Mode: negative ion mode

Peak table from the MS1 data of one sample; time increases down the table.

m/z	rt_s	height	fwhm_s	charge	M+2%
170.831	257	1.3e1	4	-	-
644.074	257	7.1e0	3	-	-
335.041	257	3.2e1	3	-	-
161.044	257	2.0e1	3	-	-
103.918	257	1.0e1	4	-	-
431.190	258	1.2e1	7	-	-
134.871	259	7.9e0	5	-	-
132.866	259	5.1e0	3	-	-
103.923	260	1.0e1	6	-	-
125.881	260	8.1e0	9	-	-
623.158	260	6.2e1	4	-	-
267.083	260	3.5e1	3	-	-
591.168	262	5.6e1	5	-	-
943.341	262	4.3e1	3	-	-
852.151	262	2.3e1	3	-	-
761.261	262	7.1e0	4	-	-
145.932	262	1.2e1	13	-	-
996.279	262	4.1e0	5	-	-
478.091	263	3.6e1	4	-	-
611.182	263	2.3e1	2	-	-
168.833	263	1.2e1	5	-	-
112.985	263	9.1e0	6	-	-
480.095	263	3.3e1	4	-	-
523.220	263	1.8e1	3	-	-
206.973	263	1.2e1	4	-	-
146.938	263	1.0e1	5	-	-
100.935	264	6.1e0	3	-	-
697.189	264	2.3e1	3	-	-
162.987	265	7.6e0	7	-	-
136.877	265	6.1e0	3	-	-
117.933	265	5.1e0	3	-	-
521.204	266	3.7e1	3	-	-
419.140	266	3.3e1	4	-	-
740.211	266	1.1e1	4	-	-
329.141	266	3.5e1	3	-	-
359.147	267	2.8e1	5	-	-
427.186	267	1.3e1	4	-	-
829.325	268	4.0e1	4	-	-
183.016	268	2.0e1	10	-	-
118.997	268	6.1e0	5	-	-
617.258	268	5.4e1	3	-	-
829.299	268	3.9e1	5	-	-
812.281	268	1.2e1	3	-	-
633.255	269	4.1e1	3	-	-
101.939	270	8.0e0	11	-	-
576.984	270	3.7e1	3	-	-
100.929	270	7.8e0	4	-	-
385.151	271	4.6e1	3	-	-
979.083	271	4.1e1	3	-	-
955.139	271	3.1e1	2	-	-
529.976	271	2.6e1	3	-	-
926.132	271	2.5e1	3	-	-
1025.273	271	2.4e1	3	-	-
445.037	271	2.3e1	3	-	-
977.103	271	2.1e1	3	-	-
501.001	271	1.7e1	4	-	-
174.821	271	8.1e0	4	-	-
172.831	272	1.7e1	7	-	-
136.876	272	8.1e0	3	-	-
468.047	272	7.1e0	5	-	-
501.148	273	2.5e1	2	1	-
421.160	273	2.3e1	3	-	-
103.921	273	1.4e1	8	-	-
513.045	273	1.3e1	4	-	-
125.872	273	5.1e0	6	-	-
512.053	274	5.0e1	3	-	-
486.122	274	2.5e1	3	-	-
183.010	274	1.2e1	4	-	-
806.180	274	5.1e0	3	-	-
117.927	275	9.9e0	5	-	-
668.040	277	1.3e1	3	-	-
695.080	277	1.1e1	3	-	-
134.866	277	8.5e0	5	-	-
667.051	277	2.4e1	5	-	-
645.138	277	1.5e1	3	-	-
168.833	277	1.1e1	3	-	-
734.191	277	5.1e0	3	-	-
679.080	278	3.1e1	4	-	-
702.007	278	2.2e1	4	-	-
146.935	278	1.4e1	5	-	-
174.876	278	6.1e0	6	-	-
634.280	278	1.1e1	4	-	-
687.076	278	9.1e0	4	-	-
673.076	278	5.1e0	3	-	-
959.379	279	5.2e1	3	-	-
991.370	279	2.0e1	5	-	-
206.978	279	7.1e0	5	-	-
447.050	279	1.0e1	3	-	-
720.058	279	4.1e0	4	-	-
103.918	280	1.1e1	13	-	-
575.102	280	5.1e0	4	-	-
126.883	280	4.1e0	4	-	-
125.877	281	1.0e1	5	-	-
223.057	281	6.1e0	6	-	-
127.873	282	9.1e0	4	-	-
646.069	282	5.8e0	4	-	-
136.905	282	4.1e0	4	-	-
620.115	282	4.6e1	4	-	-
717.277	283	4.9e1	8	-	-
633.275	283	1.8e1	4	-	-
577.156	283	3.7e1	3	-	-
609.181	283	1.1e1	4	-	-
112.982	283	5.1e0	3	-	-
172.832	284	1.5e1	8	-	-
327.034	284	4.1e0	5	-	-
173.867	285	1.4e1	4	-	-
101.026	285	8.1e0	4	-	-
113.023	285	5.1e0	4	-	-
243.127	285	5.1e0	5	-	-
352.851	286	5.1e0	5	-	-
718.280	286	3.1e1	7	-	-
534.176	288	2.4e1	5	-	-
598.091	288	1.0e1	7	-	-
159.861	288	5.1e0	4	-	-
753.236	288	4.9e1	5	-	-
604.050	288	2.7e1	4	-	-
387.166	289	6.0e1	4	-	-
225.114	289	4.1e1	4	-	-
102.947	289	1.8e1	6	-	-
559.046	289	1.2e1	4	-	-
162.979	289	7.1e0	3	-	-
560.066	289	7.1e0	5	-	-
753.224	289	5.8e1	5	-	-
195.068	289	1.1e1	3	-	-
147.898	289	4.1e0	6	-	-
100.933	290	9.1e0	6	-	-
455.038	293	5.9e1	6	-	-
769.043	293	5.1e1	4	-	-
499.910	293	4.0e1	5	-	-
193.050	293	3.1e1	9	-	-
617.048	293	2.4e1	5	-	-
239.058	294	5.2e1	4	-	-
745.061	294	5.1e1	5	1	78
740.070	294	4.0e1	3	-	-
501.912	294	3.6e1	5	-	-
428.968	294	3.2e1	5	-	-
1128.073	294	2.7e1	4	1	-
442.957	294	2.2e1	6	-	-
1043.187	294	2.2e1	3	-	-
1071.145	294	5.8e1	4	1	-
147.044	294	5.6e1	5	-	-
338.067	294	5.2e1	5	-	-
649.176	294	5.1e1	5	-	-
166.061	294	4.8e1	5	-	-
695.141	294	4.3e1	3	-	-
738.064	294	4.1e1	4	-	-
1126.071	294	4.1e1	4	-	-
716.030	294	3.0e1	2	-	-
457.974	294	2.6e1	3	-	-
767.027	294	2.3e1	7	-	-
765.054	294	2.3e1	3	-	-
1144.066	294	1.6e1	4	-	-
479.122	294	1.4e1	3	-	-
875.975	294	5.1e0	5	-	-
209.043	295	5.3e1	3	-	-
137.008	295	5.2e1	52	-	-
1070.134	295	4.9e1	4	-	-
178.062	295	4.5e1	9	-	-
207.025	295	4.0e1	3	-	-
170.834	295	2.6e1	13	-	-
479.999	295	2.3e1	4	-	-
467.933	295	2.2e1	4	-	-
203.069	295	2.1e1	4	-	-
150.031	295	2.0e1	5	-	-
151.037	295	1.9e1	4	-	-
1079.129	295	1.7e1	5	-	-
115.920	295	1.4e1	9	-	-
349.000	295	1.3e1	5	-	-
807.303	295	4.4e1	4	-	-
711.125	295	4.1e1	5	-	-
696.158	295	2.8e1	4	-	-
484.999	296	5.9e1	6	-	-
357.131	296	3.9e1	5	-	-
753.220	296	2.9e1	3	-	-
666.135	296	1.7e1	6	-	-
697.175	296	1.1e1	3	-	-
386.976	296	1.0e1	7	-	-
766.025	296	3.3e1	5	-	-
823.308	296	2.9e1	6	-	-
172.830	296	1.6e1	5	-	-
146.939	297	1.0e1	4	-	-
577.156	297	3.1e1	5	-	-
478.082	298	2.9e1	4	-	-
307.163	298	2.2e1	3	-	-
153.054	298	1.0e1	4	-	-
385.110	298	7.7e0	5	-	-
100.934	298	8.7e0	4	-	-
151.033	298	8.1e0	7	-	-
525.994	299	5.0e1	4	-	-
768.021	299	4.3e1	4	-	-
699.112	299	2.6e1	3	-	-
469.208	299	7.1e0	4	-	-
165.048	299	5.1e1	5	-	-
187.937	299	3.3e1	5	-	-
785.979	299	2.5e1	8	-	-
428.977	299	1.9e1	5	-	-
180.077	299	1.8e1	5	-	-
1128.093	299	9.1e0	5	-	-
429.966	299	6.3e0	4	-	-
143.953	300	3.9e1	4	-	-
445.113	300	3.9e1	5	-	-
680.143	300	2.9e1	5	-	-
798.031	300	8.6e0	4	-	-
338.056	301	1.4e1	5	-	-
729.240	301	1.7e1	6	-	-
183.012	302	1.8e1	10	-	-
537.322	302	1.4e1	6	-	-
103.920	302	1.3e1	7	-	-
117.927	302	1.0e1	10	-	-
134.987	302	9.1e0	5	-	-
170.833	303	2.0e1	6	-	-
579.126	303	6.1e0	4	-	-
519.184	304	5.2e1	2	-	-
100.931	304	1.0e1	5	-	-
127.870	304	7.6e0	5	-	-
208.034	304	7.1e0	4	-	-
112.982	305	7.1e0	4	-	-
389.126	305	3.0e1	6	-	-
174.825	305	9.1e0	4	-	-
505.136	306	1.0e1	4	-	-
117.933	306	8.1e0	4	-	-
162.984	306	8.1e0	3	-	-
102.947	307	2.5e1	8	-	-
508.096	307	1.5e1	4	-	-
791.266	307	8.1e0	4	-	-
754.250	307	1.1e1	3	-	-
153.092	307	8.1e0	3	-	-
197.808	307	5.1e0	4	-	-
656.097	308	3.1e1	6	-	-
428.096	308	1.0e1	3	-	-
409.182	308	3.9e1	4	-	-
591.168	308	3.5e1	3	-	-
172.836	308	1.6e1	4	-	-
123.903	308	6.1e0	4	-	-
665.144	309	1.1e1	7	-	-
535.309	309	2.9e1	4	-	-
134.992	309	9.1e0	4	-	-
125.878	310	2.2e1	4	-	-
103.921	310	1.4e1	8	-	-
781.369	310	7.2e0	3	-	-
102.950	310	2.5e1	4	-	-
451.087	310	2.0e1	5	-	-
115.920	311	1.4e1	9	-	-
162.986	311	7.1e0	4	-	-
235.098	312	2.9e1	4	-	-
428.112	312	1.3e1	4	-	-
537.326	312	1.7e1	3	-	-
763.261	312	1.0e1	5	-	-
118.990	312	6.1e0	5	-	-
117.929	313	1.3e1	4	-	-
824.300	314	7.1e0	4	-	-
137.009	314	5.3e1	29	-	-
427.107	314	2.8e1	6	-	-
170.832	314	1.8e1	6	-	-
183.011	315	1.7e1	4	-	-
121.030	316	1.8e1	4	-	-
500.158	316	4.4e1	5	-	-
949.160	316	3.6e1	2	-	-
115.922	316	1.9e1	6	-	-
179.886	316	1.0e1	3	-	-
947.177	317	4.8e1	3	1	-
482.073	317	2.9e1	5	-	-
559.017	317	2.6e1	4	-	-
597.959	317	2.5e1	3	-	-
983.108	317	1.4e1	4	-	-
789.226	317	1.2e1	4	-	-
162.980	317	7.1e0	9	-	-
518.016	317	3.4e1	5	-	-
504.061	317	2.7e1	5	-	-
530.072	317	1.7e1	3	-	-
414.089	318	4.1e1	4	-	-
557.017	318	3.1e1	5	-	-
134.989	318	1.2e1	2	-	-
506.080	318	6.1e0	5	-	-
481.086	318	3.9e1	4	-	-
115.918	318	1.9e1	9	-	-
579.015	318	1.2e1	6	-	-
146.937	319	1.1e1	6	-	-
162.838	319	8.1e0	3	-	-
781.283	319	2.1e1	4	-	-
170.835	320	2.7e1	5	-	-
125.871	320	1.2e1	5	-	-
160.844	320	9.1e0	5	-	-
822.318	320	3.2e1	4	-	-
164.048	320	7.1e0	5	-	-
678.148	321	1.6e1	4	-	-
778.331	321	1.5e1	4	-	-
602.235	321	6.1e0	4	-	-
103.917	322	1.2e1	5	-	-
837.312	322	4.9e1	5	-	-
427.107	322	2.2e1	4	-	-
168.841	322	1.6e1	8	-	-
577.309	322	5.1e0	3	-	-
145.932	324	9.6e0	6	-	-
179.106	324	2.4e1	7	-	-
118.926	324	5.1e0	3	-	-
609.269	325	4.1e0	5	-	-
223.061	325	3.7e1	9	-	-
100.933	326	8.8e0	4	-	-
536.321	326	7.1e0	4	-	-
533.290	326	5.1e0	7	-	-
695.095	326	1.6e1	5	-	-
656.107	326	1.0e1	3	-	-
690.088	327	4.9e1	4	-	-
737.100	327	2.5e1	5	-	-
573.157	327	2.0e1	5	-	-
708.114	327	1.5e1	3	-	-
101.942	327	6.8e0	7	-	-
763.250	327	6.1e0	3	-	-
262.872	327	4.7e0	3	-	-
738.089	327	1.3e1	4	-	-
727.068	327	7.1e0	3	-	-
172.832	328	2.0e1	13	-	-
115.920	328	1.6e1	7	-	-
588.242	328	5.1e0	5	-	-
732.071	328	1.6e1	5	-	-
730.045	328	1.2e1	3	-	-
117.932	328	9.7e0	4	-	-
519.299	328	6.9e0	3	-	-
681.380	329	2.7e1	4	-	-
127.873	329	1.1e1	4	-	-
825.348	329	5.1e0	5	-	-
134.982	329	8.1e0	6	-	-
180.859	330	6.1e0	4	-	-
103.921	330	1.7e1	5	-	-
146.940	330	1.6e1	10	-	-
173.869	330	1.2e1	5	-	-
682.374	330	1.1e1	7	-	-
128.926	330	6.4e0	11	-	-
168.840	331	1.5e1	9	-	-
187.112	331	8.1e0	3	-	-
427.090	331	8.4e0	3	-	-
615.220	331	5.1e0	6	-	-
186.873	332	6.1e0	4	-	-
535.321	333	3.0e1	4	-	-
730.020	333	1.0e1	6	-	-
218.872	333	9.8e0	3	-	-
102.948	333	2.6e1	14	-	-
257.131	333	7.1e0	5	-	-
125.873	334	2.1e1	5	-	-
677.123	334	2.3e1	4	-	-
478.083	334	1.9e1	5	-	-
681.363	334	1.5e1	2	-	-
101.943	335	8.1e0	6	-	-
731.048	335	6.1e0	4	-	-
385.156	335	6.1e0	4	-	-
195.816	335	5.3e0	5	-	-
134.988	336	1.0e1	4	-	-
117.935	336	9.1e0	5	-	-
146.942	336	1.8e1	2	-	-
723.386	336	8.1e0	5	-	-
133.012	336	8.1e0	6	-	-
156.893	336	5.1e0	3	-	-
172.835	337	2.0e1	6	-	-
145.929	337	1.6e1	6	-	-
199.855	337	5.1e0	4	-	-
170.836	338	2.4e1	5	-	-
114.939	338	9.5e0	6	-	-
118.934	338	6.6e0	5	-	-
183.015	338	1.6e1	20	-	-
162.837	338	1.0e1	8	-	-
519.312	338	9.9e0	7	-	-
225.113	339	5.4e1	5	-	-
206.970	339	7.1e0	4	-	-
425.209	339	6.1e0	4	-	-
745.247	340	1.4e1	6	-	-
178.984	341	6.1e0	6	-	-
736.084	341	5.1e0	4	-	-
519.299	342	6.1e0	5	-	-
126.883	342	5.1e0	5	-	-
148.900	342	4.1e0	4	-	-
543.165	342	3.8e1	6	-	-
117.924	342	1.3e1	5	-	-
134.867	342	9.1e0	9	-	-
517.296	342	6.1e0	7	-	-
521.339	343	2.2e1	2	-	-
170.840	343	2.0e1	5	-	-
493.104	343	1.7e1	5	-	-
427.159	343	1.7e1	8	-	-
134.986	343	6.1e0	4	-	-
138.869	343	4.1e0	4	-	-
663.269	343	3.3e1	3	-	-
510.092	343	3.3e1	3	-	-
168.836	343	1.2e1	5	-	-
160.844	343	1.2e1	5	-	-
152.900	343	5.1e0	11	-	-
613.146	344	1.4e1	4	-	-
478.091	344	7.6e0	4	-	-
494.103	344	1.7e1	5	-	-
137.007	345	4.0e1	13	-	-
367.106	345	3.7e1	6	-	-
174.873	345	1.1e1	5	-	-
691.096	346	3.0e1	6	-	-
223.064	346	5.1e1	5	-	-
736.097	346	4.8e1	6	-	-
779.292	346	1.8e1	5	-	-
690.092	346	1.6e1	4	-	-
726.067	346	1.2e1	5	-	-
145.922	346	7.0e0	5	-	-
118.989	347	6.0e0	4	-	-
